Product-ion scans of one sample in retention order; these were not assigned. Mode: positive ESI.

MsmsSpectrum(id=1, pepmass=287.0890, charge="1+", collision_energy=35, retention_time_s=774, ions=[(124.918,100)])

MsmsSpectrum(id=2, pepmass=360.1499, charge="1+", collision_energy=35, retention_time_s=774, ions=[(179.999,10),(198.117,8),(276.344,4),(277.026,6),(288.945,19),(325.051,100),(342.841,89)])

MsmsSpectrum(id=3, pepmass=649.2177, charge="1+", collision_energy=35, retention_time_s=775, ions=[(253.228,5),(289.101,16),(307.066,6),(324.950,100),(433.186,6),(486.804,51)])

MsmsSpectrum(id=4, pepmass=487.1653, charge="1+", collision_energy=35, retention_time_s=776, ions=[(324.877,100),(441.466,28),(446.891,49)])

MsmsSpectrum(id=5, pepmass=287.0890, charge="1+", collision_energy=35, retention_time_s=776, ions=[(124.907,100)])

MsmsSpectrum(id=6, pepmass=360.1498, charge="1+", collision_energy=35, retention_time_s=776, ions=[(277.103,5),(288.844,6),(306.684,6),(324.768,100),(342.395,12),(343.061,63)])

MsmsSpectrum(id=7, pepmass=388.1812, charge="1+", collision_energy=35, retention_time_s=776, ions=[(126.928,32),(144.961,32),(162.875,36),(208.136,39),(225.997,31),(258.768,31),(288.913,54),(306.898,21),(324.922,100),(342.809,6)])

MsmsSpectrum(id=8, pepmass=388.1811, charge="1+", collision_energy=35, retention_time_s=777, ions=[(126.906,37),(144.913,24),(162.902,23),(208.070,28),(225.958,27),(258.795,18),(288.913,43),(306.890,14),(324.871,100),(342.820,5)])

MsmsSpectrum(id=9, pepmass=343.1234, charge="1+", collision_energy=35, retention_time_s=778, ions=[(126.981,7),(145.000,9),(180.951,7),(270.990,10),(288.822,40),(289.880,5),(324.988,100),(325.932,11)])

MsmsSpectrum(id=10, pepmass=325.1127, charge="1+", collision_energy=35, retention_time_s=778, ions=[(126.946,7),(144.994,15),(162.912,27),(253.006,7),(258.857,11),(269.247,9),(270.993,29),(288.784,100),(307.036,10)])

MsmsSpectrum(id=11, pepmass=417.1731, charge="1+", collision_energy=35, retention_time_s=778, ions=[(126.966,16),(144.982,5),(237.047,100),(255.058,27),(258.806,12),(288.975,34),(307.098,5),(324.901,51),(342.823,6)])

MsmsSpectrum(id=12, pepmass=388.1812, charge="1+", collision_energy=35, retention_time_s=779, ions=[(127.025,35),(144.937,26),(162.890,32),(208.114,27),(225.960,34),(258.865,25),(276.824,6),(288.818,53),(306.978,15),(324.838,100),(342.663,8)])

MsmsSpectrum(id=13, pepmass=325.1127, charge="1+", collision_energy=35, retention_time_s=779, ions=[(126.970,7),(144.856,14),(162.850,26),(253.048,6),(258.984,10),(269.251,10),(271.105,23),(288.833,100),(306.954,10)])

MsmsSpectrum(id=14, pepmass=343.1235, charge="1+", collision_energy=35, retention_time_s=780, ions=[(181.051,11),(288.836,60),(325.063,100)])

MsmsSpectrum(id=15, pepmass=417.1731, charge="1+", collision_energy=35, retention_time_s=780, ions=[(126.970,9),(144.812,9),(163.039,10),(237.100,100),(255.006,25),(258.944,8),(288.976,26),(306.981,12),(324.912,52),(343.057,7)])

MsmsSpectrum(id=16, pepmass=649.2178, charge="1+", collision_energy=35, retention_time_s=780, ions=[(283.081,50),(366.788,100),(591.564,100),(632.569,78)])

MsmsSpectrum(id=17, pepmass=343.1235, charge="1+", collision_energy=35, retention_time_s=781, ions=[(127.110,4),(144.906,6),(162.856,7),(181.047,10),(271.129,11),(288.981,52),(324.932,100),(325.822,6)])

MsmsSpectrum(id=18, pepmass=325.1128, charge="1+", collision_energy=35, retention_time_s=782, ions=[(126.964,8),(144.972,16),(162.935,29),(253.033,7),(258.831,13),(269.251,13),(270.968,32),(288.284,15),(288.894,100),(307.126,10)])

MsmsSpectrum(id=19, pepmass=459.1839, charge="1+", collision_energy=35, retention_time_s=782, ions=[(403.223,100),(417.524,81)])

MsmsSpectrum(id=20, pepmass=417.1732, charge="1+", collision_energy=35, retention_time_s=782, ions=[(126.946,7),(144.890,8),(162.911,12),(237.149,100),(255.040,24),(288.972,22),(306.793,9),(325.002,46),(342.929,8),(399.174,5)])

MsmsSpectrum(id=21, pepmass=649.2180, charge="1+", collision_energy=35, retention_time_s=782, ions=[(324.406,100)])

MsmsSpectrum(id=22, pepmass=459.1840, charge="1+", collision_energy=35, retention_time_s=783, ions=[(134.878,100),(441.601,100)])

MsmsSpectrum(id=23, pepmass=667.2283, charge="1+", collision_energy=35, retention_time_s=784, ions=[(271.036,11),(288.835,15),(325.068,100),(326.108,5),(486.786,49),(648.665,14),(649.270,6)])

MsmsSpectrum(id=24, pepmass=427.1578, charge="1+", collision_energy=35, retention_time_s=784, ions=[(174.204,10),(247.079,45),(264.153,28),(265.122,100),(275.108,10),(324.766,25),(342.873,39),(361.274,12),(409.159,58)])

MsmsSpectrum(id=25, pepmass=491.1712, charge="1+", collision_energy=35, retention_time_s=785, ions=[(148.915,100),(311.147,14),(328.821,7)])

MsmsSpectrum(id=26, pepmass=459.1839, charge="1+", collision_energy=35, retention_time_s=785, ions=[(135.103,100),(309.391,48)])

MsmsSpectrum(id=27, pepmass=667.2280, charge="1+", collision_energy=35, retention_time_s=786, ions=[(223.156,4),(258.839,5),(288.900,31),(325.030,100),(325.822,4),(342.993,4),(486.472,16),(487.073,18),(612.630,4),(648.284,7),(648.947,33),(649.990,5)])

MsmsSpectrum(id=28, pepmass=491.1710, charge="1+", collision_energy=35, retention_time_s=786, ions=[(149.018,100),(296.230,5)])

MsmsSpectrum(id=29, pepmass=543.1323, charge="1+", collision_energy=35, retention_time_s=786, ions=[(363.094,25),(381.127,100)])

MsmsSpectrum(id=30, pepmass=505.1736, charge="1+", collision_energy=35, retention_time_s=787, ions=[(228.282,6),(240.187,4),(288.956,42),(297.363,5),(306.974,5),(310.270,5),(324.974,100),(486.911,21)])

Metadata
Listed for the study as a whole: Petroselinum crispum, blank sample
Acquired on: LTQ-FT (Thermo Fisher Scientific)
Sample: organism: Petroselinum crispum; treatment: cultivation shelf grown, 15N labeled; cultivar: Paramount
Study: LC-MS analysis of parsley
